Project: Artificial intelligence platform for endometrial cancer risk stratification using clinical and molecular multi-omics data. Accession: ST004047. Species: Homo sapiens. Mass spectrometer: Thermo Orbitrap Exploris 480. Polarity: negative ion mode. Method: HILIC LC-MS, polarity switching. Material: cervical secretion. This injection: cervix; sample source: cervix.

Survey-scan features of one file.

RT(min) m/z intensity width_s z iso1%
11.01 73.030 8.8e5 6 - -
11.04 80.917 1.2e6 4 - -
11.04 102.020 6.0e5 21 - -
11.05 118.918 5.2e5 23 - -
11.07 95.980 1.2e6 4 - -
11.08 260.880 2.2e5 49 - -
11.09 115.921 1.9e6 22 - -
11.09 125.929 1.3e6 7 - -
11.09 134.047 5.6e5 23 - -
11.10 87.009 5.7e5 7 - -
11.10 78.967 3.5e5 28 - -
11.11 100.934 2.4e6 4 - -
11.11 101.061 7.9e5 3 - -
11.12 74.025 5.1e5 13 - -
11.17 116.931 2.3e5 12 - -
11.19 73.030 9.6e5 10 - -
11.22 72.009 5.4e5 30 - -
11.23 125.929 1.4e6 7 - -
11.23 77.970 5.4e5 35 - -
11.25 98.025 7.9e5 37 - -
11.28 78.919 1.2e6 36 - -
11.29 80.917 1.4e6 11 - -
11.29 134.047 7.0e5 19 - -
11.29 102.020 5.8e5 3 - -
11.30 75.009 1.2e6 21 - -
11.30 114.934 1.1e6 32 - -
11.32 125.929 1.5e6 7 - -
11.34 121.030 6.8e5 21 - -
11.37 75.009 1.3e6 4 - -
11.37 118.927 6.7e5 20 - -
11.40 121.030 7.0e5 5 - -
11.40 87.009 7.0e5 16 - -
11.43 118.927 6.8e5 13 - -
11.47 87.009 7.0e5 3 - -
11.47 121.030 6.7e5 4 1 10
11.48 80.917 1.4e6 7 - -
11.48 74.025 4.9e5 15 - -
11.52 125.929 1.6e6 10 - -
11.52 75.009 1.3e6 4 - -
11.56 134.047 7.6e5 9 - -
11.56 72.009 6.1e5 18 - -
11.56 126.929 2.2e5 47 - -
11.57 125.929 1.6e6 3 - -
11.57 73.030 1.4e6 18 - -
11.61 87.009 7.3e5 3 - -
11.62 125.929 1.7e6 7 - -
11.63 118.927 7.3e5 4 - -
11.65 112.015 6.1e5 33 - -
11.66 101.061 9.1e5 36 - -
11.66 116.931 3.6e5 5 - -
11.67 87.009 7.3e5 4 - -
11.67 102.020 6.9e5 26 - -
11.70 121.030 8.0e5 17 - -
11.71 86.025 4.4e5 64 - -
11.72 118.927 6.5e5 4 - -
11.74 115.921 2.3e6 39 - -
11.74 87.009 7.1e5 4 - -
11.76 118.927 6.9e5 3 - -
11.78 101.061 8.7e5 11 - -
11.79 87.009 7.6e5 3 - -
11.82 112.015 6.2e5 9 - -
11.87 112.015 6.5e5 5 - -
11.87 72.009 5.9e5 14 - -
11.92 75.009 1.5e6 11 - -
11.93 87.009 7.2e5 5 - -
